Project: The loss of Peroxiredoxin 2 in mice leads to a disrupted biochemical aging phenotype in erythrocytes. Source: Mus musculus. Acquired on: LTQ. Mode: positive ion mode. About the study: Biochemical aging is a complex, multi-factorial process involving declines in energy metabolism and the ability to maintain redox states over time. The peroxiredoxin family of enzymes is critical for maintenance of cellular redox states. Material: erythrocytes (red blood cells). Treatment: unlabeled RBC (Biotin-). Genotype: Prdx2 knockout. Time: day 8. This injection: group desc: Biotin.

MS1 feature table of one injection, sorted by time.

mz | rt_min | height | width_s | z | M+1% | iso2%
869.5 | 6.20 | 1.7e4 | 5 | - | - | -
848.8 | 6.20 | 1.6e4 | 8 | - | - | -
635.0 | 6.20 | 1.2e4 | 4 | - | - | -
902.6 | 6.20 | 1.1e4 | 4 | - | - | -
890.2 | 6.20 | 1.1e4 | 4 | - | - | -
139.2 | 6.20 | 8.0e3 | 4 | - | - | -
817.0 | 6.20 | 3.6e4 | 5 | - | - | -
801.7 | 6.20 | 2.5e4 | 8 | - | - | -
883.4 | 6.20 | 2.3e4 | 4 | - | - | -
539.2 | 6.20 | 1.7e4 | 3 | - | - | -
672.3 | 6.20 | 1.5e4 | 7 | - | - | -
492.3 | 6.20 | 1.1e4 | 6 | - | - | -
796.5 | 6.21 | 5.4e4 | 4 | - | - | -
772.5 | 6.21 | 4.7e4 | 7 | 1 | 52 | -
505.5 | 6.21 | 4.6e4 | 4 | 1 | 44 | -
305.9 | 6.21 | 4.0e4 | 4 | - | - | -
724.2 | 6.21 | 3.3e4 | 6 | - | - | -
301.2 | 6.21 | 2.9e4 | 6 | - | - | -
236.1 | 6.21 | 2.0e4 | 28 | - | - | -
872.6 | 6.21 | 1.7e4 | 2 | - | - | -
496.9 | 6.21 | 1.5e4 | 2 | - | - | -
700.9 | 6.21 | 1.5e4 | 3 | - | - | -
143.2 | 6.21 | 1.5e4 | 5 | - | - | -
507.4 | 6.21 | 1.5e4 | 2 | - | - | -
799.4 | 6.21 | 1.4e4 | 3 | - | - | -
438.3 | 6.21 | 1.4e4 | 4 | - | - | -
649.3 | 6.21 | 1.2e4 | 4 | - | - | -
474.4 | 6.21 | 1.2e4 | 6 | - | - | -
365.4 | 6.21 | 6.8e3 | 2 | - | - | -
748.5 | 6.22 | 5.4e4 | 6 | - | - | -
326.3 | 6.22 | 3.5e4 | 3 | - | - | -
897.4 | 6.22 | 2.8e4 | 2 | - | - | -
671.7 | 6.22 | 2.7e4 | 4 | - | - | -
846.5 | 6.22 | 2.3e4 | 9 | - | - | -
479.4 | 6.22 | 2.1e4 | 10 | - | - | -
462.3 | 6.22 | 2.1e4 | 2 | - | - | -
542.3 | 6.22 | 1.6e4 | 14 | - | - | -
312.0 | 6.22 | 1.6e4 | 2 | - | - | -
880.4 | 6.22 | 1.5e4 | 2 | - | - | -
651.7 | 6.22 | 9.6e3 | 2 | - | - | -
818.5 | 6.22 | 3.9e4 | 8 | - | - | -
608.2 | 6.22 | 3.8e4 | 6 | 1 | 54 | -
308.1 | 6.22 | 3.6e4 | 6 | - | - | -
362.1 | 6.22 | 3.4e4 | 6 | - | - | -
283.1 | 6.22 | 3.2e4 | 18 | - | - | -
868.4 | 6.22 | 3.0e4 | 6 | - | - | -
850.6 | 6.22 | 1.9e4 | 10 | - | - | -
363.1 | 6.22 | 1.9e4 | 4 | - | - | -
663.5 | 6.22 | 1.8e4 | 2 | - | - | -
821.6 | 6.22 | 1.8e4 | 6 | - | - | -
510.3 | 6.22 | 1.7e4 | 7 | - | - | -
624.0 | 6.22 | 1.7e4 | 3 | - | - | -
884.5 | 6.22 | 1.7e4 | 8 | - | - | -
760.5 | 6.22 | 1.7e4 | 3 | - | - | -
358.2 | 6.22 | 1.6e4 | 6 | - | - | -
714.4 | 6.22 | 1.4e4 | 4 | - | - | -
511.1 | 6.22 | 1.4e4 | 4 | - | - | -
916.3 | 6.22 | 1.2e4 | 4 | - | - | -
118.2 | 6.22 | 1.2e4 | 13 | - | - | -
500.1 | 6.22 | 1.2e4 | 3 | - | - | -
949.3 | 6.22 | 9.2e3 | 5 | - | - | -
719.7 | 6.23 | 3.3e4 | 4 | - | - | -
268.1 | 6.23 | 2.7e4 | 10 | - | - | -
498.3 | 6.23 | 2.3e4 | 8 | - | - | -
904.4 | 6.23 | 2.1e4 | 5 | 1 | 64 | -
377.3 | 6.23 | 2.0e4 | 7 | - | - | -
547.3 | 6.23 | 2.0e4 | 7 | - | - | -
162.3 | 6.23 | 1.9e4 | 4 | - | - | -
556.4 | 6.23 | 1.9e4 | 7 | - | - | -
801.1 | 6.23 | 1.8e4 | 4 | - | - | -
471.2 | 6.23 | 1.7e4 | 3 | - | - | -
463.5 | 6.23 | 1.4e4 | 6 | - | - | -
266.2 | 6.23 | 1.2e4 | 15 | - | - | -
473.3 | 6.23 | 9.1e3 | 8 | - | - | -
331.9 | 6.23 | 2.4e4 | 14 | - | - | -
414.3 | 6.23 | 2.2e4 | 3 | - | - | -
840.4 | 6.23 | 2.0e4 | 4 | - | - | -
345.2 | 6.23 | 2.0e4 | 8 | - | - | -
446.3 | 6.23 | 1.9e4 | 3 | - | - | -
485.2 | 6.23 | 1.9e4 | 11 | - | - | -
480.2 | 6.23 | 1.4e4 | 6 | - | - | -
680.5 | 6.23 | 1.4e4 | 6 | - | - | -
513.3 | 6.23 | 1.3e4 | 3 | - | - | -
530.8 | 6.23 | 1.3e4 | 4 | - | - | -
347.2 | 6.23 | 1.3e4 | 6 | - | - | -
430.1 | 6.23 | 1.2e4 | 7 | - | - | -
521.1 | 6.23 | 1.2e4 | 6 | - | - | -
141.2 | 6.23 | 1.2e4 | 5 | - | - | -
922.4 | 6.23 | 1.1e4 | 5 | - | - | -
378.2 | 6.23 | 1.1e4 | 6 | - | - | -
857.4 | 6.24 | 5.8e4 | 3 | - | - | -
392.1 | 6.24 | 5.5e4 | 6 | - | - | -
824.6 | 6.24 | 4.9e4 | 4 | - | - | -
797.5 | 6.24 | 4.8e4 | 4 | 1 | 43 | -
831.5 | 6.24 | 3.7e4 | 7 | - | - | -
793.4 | 6.24 | 3.3e4 | 4 | - | - | -
783.7 | 6.24 | 3.1e4 | 3 | - | - | -
431.4 | 6.24 | 2.9e4 | 7 | - | - | -
321.1 | 6.24 | 2.9e4 | 6 | - | - | -
311.1 | 6.24 | 2.6e4 | 11 | - | - | -
438.0 | 6.24 | 2.6e4 | 4 | - | - | -
335.0 | 6.24 | 2.5e4 | 10 | - | - | -
703.4 | 6.24 | 2.3e4 | 5 | - | - | -
367.3 | 6.24 | 2.3e4 | 3 | - | - | -
842.5 | 6.24 | 2.2e4 | 4 | - | - | -
191.1 | 6.24 | 2.1e4 | 26 | - | - | -
535.8 | 6.24 | 2.0e4 | 6 | - | - | -
459.1 | 6.24 | 2.0e4 | 4 | - | - | -
315.1 | 6.24 | 1.9e4 | 8 | - | - | -
778.5 | 6.24 | 1.9e4 | 4 | - | - | -
290.1 | 6.24 | 1.9e4 | 10 | - | - | -
457.3 | 6.24 | 1.8e4 | 3 | - | - | -
550.5 | 6.24 | 1.7e4 | 3 | - | - | -
464.2 | 6.24 | 1.6e4 | 3 | - | - | -
465.4 | 6.24 | 1.5e4 | 6 | - | - | -
775.6 | 6.24 | 1.5e4 | 3 | - | - | -
468.0 | 6.24 | 1.5e4 | 6 | - | - | -
444.3 | 6.24 | 1.4e4 | 5 | - | - | -
700.1 | 6.24 | 1.4e4 | 5 | - | - | -
698.3 | 6.24 | 1.4e4 | 3 | - | - | -
352.3 | 6.24 | 1.3e4 | 4 | - | - | -
685.6 | 6.24 | 1.2e4 | 2 | - | - | -
482.1 | 6.24 | 1.2e4 | 4 | - | - | -
684.1 | 6.24 | 7.5e3 | 5 | - | - | -
907.5 | 6.24 | 7.1e3 | 3 | - | - | -
304.7 | 6.25 | 5.4e4 | 10 | - | - | -
834.6 | 6.25 | 5.3e4 | 3 | - | - | -
422.3 | 6.25 | 4.6e4 | 6 | - | - | -
439.3 | 6.25 | 4.5e4 | 4 | - | - | -
857.9 | 6.25 | 4.3e4 | 6 | - | - | -
851.5 | 6.25 | 3.7e4 | 4 | - | - | -
888.0 | 6.25 | 3.7e4 | 5 | - | - | -
450.0 | 6.25 | 3.3e4 | 3 | - | - | -
823.7 | 6.25 | 2.8e4 | 6 | - | - | -
529.2 | 6.25 | 2.8e4 | 3 | - | - | -
836.0 | 6.25 | 2.6e4 | 7 | - | - | -
393.2 | 6.25 | 2.6e4 | 9 | - | - | -
635.4 | 6.25 | 2.5e4 | 4 | - | - | -
445.3 | 6.25 | 2.4e4 | 6 | - | - | -
259.2 | 6.25 | 2.4e4 | 5 | - | - | -
415.3 | 6.25 | 2.4e4 | 12 | - | - | -
309.1 | 6.25 | 2.3e4 | 4 | - | - | -
530.3 | 6.25 | 1.9e4 | 7 | - | - | -
687.8 | 6.25 | 1.8e4 | 4 | - | - | -
343.2 | 6.25 | 1.8e4 | 12 | - | - | -
372.3 | 6.25 | 1.7e4 | 4 | - | - | -
448.3 | 6.25 | 1.6e4 | 8 | - | - | -
492.0 | 6.25 | 1.5e4 | 2 | - | - | -
664.4 | 6.25 | 1.4e4 | 3 | - | - | -
534.9 | 6.25 | 1.4e4 | 5 | - | - | -
565.5 | 6.25 | 1.3e4 | 8 | - | - | -
597.9 | 6.25 | 1.0e4 | 4 | - | - | -
832.2 | 6.26 | 5.8e4 | 4 | 1 | 57 | -
179.1 | 6.26 | 5.0e4 | 21 | - | - | -
298.1 | 6.26 | 3.3e4 | 16 | - | - | -
610.2 | 6.26 | 3.0e4 | 6 | - | - | -
475.3 | 6.26 | 2.9e4 | 3 | - | - | -
284.1 | 6.26 | 2.8e4 | 6 | - | - | -
740.2 | 6.26 | 2.5e4 | 6 | - | - | -
895.1 | 6.26 | 2.1e4 | 4 | - | - | -
520.2 | 6.26 | 1.9e4 | 6 | - | - | -
928.3 | 6.26 | 1.9e4 | 4 | - | - | -
729.7 | 6.26 | 1.8e4 | 4 | 1 | 73 | -
874.3 | 6.26 | 1.8e4 | 5 | - | - | -
877.1 | 6.26 | 1.7e4 | 3 | 1 | 71 | -
277.1 | 6.26 | 1.7e4 | 7 | - | - | -
776.4 | 6.26 | 1.3e4 | 6 | - | - | -
920.5 | 6.26 | 1.3e4 | 6 | 1 | 76 | -
253.3 | 6.26 | 1.2e4 | 9 | - | - | -
761.4 | 6.26 | 1.1e4 | 4 | - | - | -
612.2 | 6.26 | 1.1e4 | 8 | - | - | -
554.9 | 6.26 | 1.0e4 | 4 | - | - | -
629.9 | 6.26 | 8.8e3 | 4 | - | - | -
792.4 | 6.26 | 6.2e4 | 5 | - | - | -
705.6 | 6.26 | 5.8e4 | 4 | 1 | 52 | -
832.5 | 6.26 | 5.1e4 | 4 | - | - | -
742.5 | 6.26 | 4.8e4 | 3 | 1 | 46 | -
306.4 | 6.26 | 4.1e4 | 4 | - | - | -
280.1 | 6.26 | 3.6e4 | 17 | - | - | -
356.2 | 6.26 | 3.5e4 | 16 | - | - | -
774.6 | 6.26 | 3.4e4 | 3 | - | - | -
427.1 | 6.26 | 2.8e4 | 7 | - | - | -
382.2 | 6.26 | 2.6e4 | 7 | - | - | -
293.1 | 6.26 | 2.5e4 | 7 | - | - | -
531.3 | 6.26 | 2.4e4 | 4 | - | - | -
504.3 | 6.26 | 2.2e4 | 2 | - | - | -
850.2 | 6.26 | 2.1e4 | 2 | - | - | -
707.2 | 6.26 | 2.0e4 | 3 | - | - | -
548.2 | 6.26 | 2.0e4 | 4 | - | - | -
803.4 | 6.26 | 1.9e4 | 5 | - | - | -
875.4 | 6.26 | 1.9e4 | 2 | - | - | -
868.8 | 6.26 | 1.8e4 | 3 | - | - | -
389.3 | 6.26 | 1.8e4 | 5 | - | - | -
549.2 | 6.26 | 1.6e4 | 1 | - | - | -
250.1 | 6.26 | 1.5e4 | 3 | - | - | -
461.1 | 6.26 | 1.5e4 | 4 | - | - | -
586.3 | 6.26 | 1.5e4 | 6 | - | - | -
570.3 | 6.26 | 1.5e4 | 6 | - | - | -
543.4 | 6.26 | 1.3e4 | 4 | - | - | -
722.1 | 6.26 | 1.3e4 | 5 | - | - | -
379.3 | 6.26 | 1.3e4 | 15 | - | - | -
647.5 | 6.26 | 1.2e4 | 3 | - | - | -
380.3 | 6.26 | 1.2e4 | 4 | - | - | -
675.4 | 6.26 | 1.2e4 | 2 | - | - | -
696.2 | 6.26 | 1.2e4 | 4 | - | - | -
728.3 | 6.26 | 1.2e4 | 4 | - | - | -
460.1 | 6.26 | 1.1e4 | 3 | - | - | -
898.4 | 6.26 | 1.1e4 | 6 | - | - | -
524.9 | 6.26 | 1.0e4 | 4 | - | - | -
409.4 | 6.27 | 4.1e4 | 6 | - | - | -
255.1 | 6.27 | 3.7e4 | 18 | - | - | -
477.3 | 6.27 | 3.4e4 | 1 | - | - | -
658.2 | 6.27 | 3.2e4 | 6 | - | - | -
294.1 | 6.27 | 3.0e4 | 12 | - | - | -
750.4 | 6.27 | 2.9e4 | 3 | 1 | 56 | -
540.1 | 6.27 | 2.9e4 | 2 | - | - | -
432.4 | 6.27 | 2.9e4 | 3 | - | - | -
367.3 | 6.27 | 2.8e4 | 10 | - | - | -
318.0 | 6.27 | 2.6e4 | 6 | - | - | -
285.1 | 6.27 | 2.4e4 | 20 | - | - | -
235.1 | 6.27 | 2.3e4 | 2 | - | - | -
533.4 | 6.27 | 2.1e4 | 3 | - | - | -
447.2 | 6.27 | 2.0e4 | 4 | - | - | -
769.5 | 6.27 | 1.9e4 | 2 | - | - | -
794.5 | 6.27 | 1.8e4 | 5 | - | - | -
316.9 | 6.27 | 1.7e4 | 4 | - | - | -
600.2 | 6.27 | 1.6e4 | 3 | - | - | -
509.2 | 6.27 | 1.4e4 | 6 | - | - | -
779.2 | 6.27 | 1.4e4 | 2 | - | - | -
451.1 | 6.27 | 1.3e4 | 9 | - | - | -
739.1 | 6.27 | 1.2e4 | 2 | - | - | -
849.6 | 6.27 | 1.1e4 | 4 | - | - | -
823.1 | 6.27 | 1.1e4 | 3 | - | - | -
838.6 | 6.27 | 1.0e4 | 3 | - | - | -
844.5 | 6.27 | 8.1e3 | 3 | - | - | -
519.3 | 6.28 | 3.5e4 | 4 | - | - | -
302.1 | 6.28 | 3.5e4 | 7 | - | - | -
296.0 | 6.28 | 3.2e4 | 20 | - | - | -
503.3 | 6.28 | 3.1e4 | 8 | - | - | -
425.2 | 6.28 | 3.1e4 | 5 | - | - | -
332.8 | 6.28 | 2.9e4 | 9 | - | - | -
702.2 | 6.28 | 2.5e4 | 3 | - | - | -
281.1 | 6.28 | 2.2e4 | 16 | - | - | -
449.4 | 6.28 | 2.1e4 | 8 | - | - | -
836.5 | 6.28 | 1.8e4 | 6 | - | - | -
518.5 | 6.28 | 1.7e4 | 3 | - | - | -
611.1 | 6.28 | 1.6e4 | 9 | - | - | -
681.3 | 6.28 | 1.3e4 | 2 | - | - | -
506.3 | 6.28 | 1.3e4 | 2 | - | - | -
592.3 | 6.28 | 1.2e4 | 1 | - | - | -
466.8 | 6.28 | 1.2e4 | 2 | - | - | -
572.3 | 6.28 | 8.5e3 | 3 | - | - | -
500.7 | 6.28 | 7.7e3 | 4 | - | - | -
223.1 | 6.28 | 5.1e4 | 24 | - | - | -
476.2 | 6.28 | 3.6e4 | 2 | - | - | -
322.5 | 6.28 | 3.1e4 | 9 | - | - | -
479.0 | 6.28 | 2.5e4 | 7 | - | - | -
270.2 | 6.28 | 2.4e4 | 14 | - | - | -
320.0 | 6.28 | 2.2e4 | 5 | - | - | -
406.3 | 6.28 | 2.1e4 | 8 | - | - | -
344.1 | 6.28 | 2.1e4 | 8 | - | - | -
267.1 | 6.28 | 2.0e4 | 7 | - | - | -
464.0 | 6.28 | 1.8e4 | 2 | 1 | 47 | -
507.3 | 6.28 | 1.5e4 | 3 | - | - | -
550.0 | 6.28 | 1.2e4 | 3 | - | - | -
634.1 | 6.28 | 1.1e4 | 2 | - | - | -
561.2 | 6.28 | 1.1e4 | 7 | - | - | -
522.2 | 6.28 | 1.1e4 | 2 | - | - | -
364.4 | 6.28 | 9.5e3 | 4 | - | - | -
568.1 | 6.28 | 8.1e3 | 3 | - | - | -
200.1 | 6.29 | 6.0e4 | 28 | - | - | -
331.0 | 6.29 | 3.5e4 | 4 | - | - | -
318.8 | 6.29 | 2.9e4 | 5 | - | - | -
271.1 | 6.29 | 2.7e4 | 25 | - | - | -
220.9 | 6.29 | 2.3e4 | 9 | - | - | -
133.1 | 6.29 | 2.3e4 | 42 | - | - | -
456.2 | 6.29 | 1.9e4 | 14 | - | - | -
903.9 | 6.29 | 1.6e4 | 2 | - | - | -
590.2 | 6.29 | 7.6e3 | 2 | - | - | -
856.2 | 6.30 | 5.2e4 | 2 | - | - | -
546.1 | 6.30 | 5.0e4 | 2 | 1 | 42 | -
454.0 | 6.30 | 4.3e4 | 2 | 1 | 41 | -
805.8 | 6.30 | 4.2e4 | 6 | 1 | 33 | -
570.0 | 6.30 | 3.2e4 | 3 | 1 | 36 | -
834.2 | 6.30 | 2.9e4 | 2 | - | - | -
833.2 | 6.30 | 2.8e4 | 2 | - | - | -
289.1 | 6.30 | 2.2e4 | 15 | - | - | -
321.7 | 6.30 | 2.2e4 | 2 | - | - | -
352.3 | 6.30 | 1.3e4 | 8 | - | - | -
329.8 | 6.30 | 5.2e4 | 16 | - | - | -
326.3 | 6.30 | 4.1e4 | 2 | - | - | -
387.3 | 6.30 | 1.9e4 | 9 | - | - | -
291.2 | 6.30 | 1.3e4 | 6 | - | - | -
601.1 | 6.30 | 8.3e3 | 3 | - | - | -
246.1 | 6.31 | 5.3e4 | 6 | - | - | -
192.0 | 6.31 | 3.1e4 | 22 | - | - | -
340.3 | 6.31 | 2.3e4 | 10 | - | - | -
291.0 | 6.31 | 1.8e4 | 8 | - | - | -
306.0 | 6.31 | 1.7e4 | 3 | - | - | -
348.1 | 6.31 | 1.4e4 | 5 | - | - | -
276.1 | 6.31 | 1.4e4 | 8 | - | - | -
342.2 | 6.31 | 1.3e4 | 7 | - | - | -
414.3 | 6.31 | 9.8e3 | 6 | - | - | -
184.1 | 6.32 | 5.3e4 | 21 | - | - | -
383.4 | 6.32 | 3.3e4 | 26 | - | - | -
218.1 | 6.32 | 3.1e4 | 16 | - | - | -
274.1 | 6.32 | 2.5e4 | 6 | - | - | -
316.1 | 6.32 | 2.5e4 | 10 | - | - | -
288.0 | 6.32 | 2.4e4 | 4 | - | - | -
320.7 | 6.32 | 2.3e4 | 4 | - | - | -
243.1 | 6.32 | 2.1e4 | 7 | - | - | -
247.1 | 6.32 | 1.9e4 | 10 | - | - | -
253.1 | 6.32 | 1.6e4 | 21 | - | - | -
249.2 | 6.32 | 1.6e4 | 15 | - | - | -
292.1 | 6.32 | 1.5e4 | 18 | - | - | -
371.4 | 6.32 | 1.2e4 | 3 | - | - | -
577.9 | 6.32 | 1.0e4 | 3 | - | - | -
402.4 | 6.32 | 3.6e4 | 14 | - | - | -
216.1 | 6.32 | 2.0e4 | 19 | - | - | -
453.4 | 6.32 | 1.8e4 | 6 | - | - | -
327.3 | 6.32 | 1.4e4 | 10 | - | - | -
130.2 | 6.33 | 5.8e4 | 6 | - | - | -
124.1 | 6.33 | 5.8e4 | 23 | - | - | -
183.1 | 6.33 | 4.4e4 | 31 | - | - | -
232.1 | 6.33 | 2.7e4 | 15 | - | - | -
329.3 | 6.33 | 2.5e4 | 7 | - | - | -
230.1 | 6.33 | 2.5e4 | 6 | - | - | -
272.1 | 6.33 | 2.3e4 | 19 | - | - | -
403.3 | 6.33 | 2.1e4 | 8 | - | - | -
254.1 | 6.33 | 2.0e4 | 8 | - | - | -
238.1 | 6.33 | 1.7e4 | 10 | - | - | -
275.1 | 6.33 | 1.6e4 | 7 | - | - | -
252.1 | 6.33 | 1.6e4 | 18 | - | - | -
343.3 | 6.33 | 1.1e4 | 6 | - | - | -
234.1 | 6.34 | 5.7e4 | 29 | - | - | -
409.9 | 6.34 | 4.3e4 | 3 | - | - | -
212.1 | 6.34 | 3.8e4 | 18 | - | - | -
390.5 | 6.34 | 3.6e4 | 2 | - | - | -
188.1 | 6.34 | 3.2e4 | 21 | - | - | -
190.1 | 6.34 | 2.5e4 | 11 | - | - | -
214.1 | 6.34 | 2.4e4 | 17 | - | - | -
240.2 | 6.34 | 2.4e4 | 13 | - | - | -
288.1 | 6.34 | 2.3e4 | 9 | - | - | -
159.1 | 6.34 | 2.2e4 | 29 | - | - | -
226.1 | 6.34 | 2.1e4 | 13 | - | - | -
357.4 | 6.34 | 2.1e4 | 2 | - | - | -
239.1 | 6.34 | 2.1e4 | 17 | - | - | -
141.2 | 6.34 | 2.0e4 | 25 | - | - | -
250.1 | 6.34 | 2.0e4 | 18 | - | - | -
321.1 | 6.34 | 2.0e4 | 4 | - | - | -
228.1 | 6.34 | 2.0e4 | 13 | - | - | -
118.1 | 6.34 | 1.8e4 | 29 | - | - | -
322.2 | 6.34 | 1.7e4 | 6 | - | - | -
242.1 | 6.34 | 1.6e4 | 19 | - | - | -
413.5 | 6.34 | 1.5e4 | 2 | - | - | -
264.1 | 6.34 | 1.5e4 | 10 | - | - | -
341.5 | 6.34 | 1.3e4 | 7 | - | - | -
142.2 | 6.34 | 1.2e4 | 17 | - | - | -
349.2 | 6.34 | 1.1e4 | 8 | - | - | -
481.9 | 6.34 | 7.2e3 | 2 | - | - | -
345.4 | 6.34 | 6.9e3 | 5 | - | - | -
171.2 | 6.34 | 5.3e4 | 23 | - | - | -
229.1 | 6.34 | 3.7e4 | 8 | - | - | -
256.2 | 6.34 | 3.3e4 | 11 | - | - | -
146.2 | 6.34 | 3.1e4 | 3 | - | - | -
162.1 | 6.34 | 3.0e4 | 22 | - | - | -
100.2 | 6.34 | 2.7e4 | 27 | - | - | -
335.9 | 6.34 | 2.7e4 | 5 | - | - | -
300.1 | 6.34 | 2.6e4 | 21 | - | - | -
219.1 | 6.34 | 2.5e4 | 19 | - | - | -
286.1 | 6.34 | 2.4e4 | 15 | - | - | -
806.2 | 6.34 | 2.2e4 | 6 | - | - | -
273.1 | 6.34 | 2.1e4 | 13 | - | - | -
125.2 | 6.34 | 1.8e4 | 13 | - | - | -
303.0 | 6.34 | 1.6e4 | 4 | - | - | -
320.1 | 6.34 | 1.4e4 | 6 | - | - | -
305.1 | 6.34 | 1.4e4 | 8 | - | - | -
140.2 | 6.34 | 1.2e4 | 20 | - | - | -
225.1 | 6.35 | 3.0e4 | 13 | - | - | -
385.3 | 6.35 | 2.9e4 | 19 | - | - | -
297.1 | 6.35 | 2.8e4 | 21 | - | - | -
134.2 | 6.35 | 2.2e4 | 14 | - | - | -
241.1 | 6.35 | 2.0e4 | 17 | - | - | -
405.3 | 6.35 | 1.9e4 | 6 | - | - | -
282.1 | 6.35 | 1.9e4 | 2 | - | - | -
365.0 | 6.35 | 1.5e4 | 3 | - | - | -
341.2 | 6.35 | 1.1e4 | 9 | - | - | -
810.7 | 6.35 | 9.0e3 | 3 | - | - | -
112.2 | 6.35 | 7.1e3 | 5 | - | - | -
136.2 | 6.36 | 5.7e4 | 16 | - | - | -
114.2 | 6.36 | 4.5e4 | 31 | - | - | -
323.4 | 6.36 | 4.5e4 | 26 | - | - | -
245.2 | 6.36 | 4.0e4 | 7 | - | - | -
313.0 | 6.36 | 3.5e4 | 12 | - | - | -
227.1 | 6.36 | 3.0e4 | 19 | - | - | -
251.1 | 6.36 | 3.0e4 | 23 | - | - | -
269.2 | 6.36 | 3.0e4 | 13 | - | - | -
213.0 | 6.36 | 3.0e4 | 26 | - | - | -
257.1 | 6.36 | 2.5e4 | 14 | - | - | -
231.1 | 6.36 | 2.4e4 | 12 | - | - | -
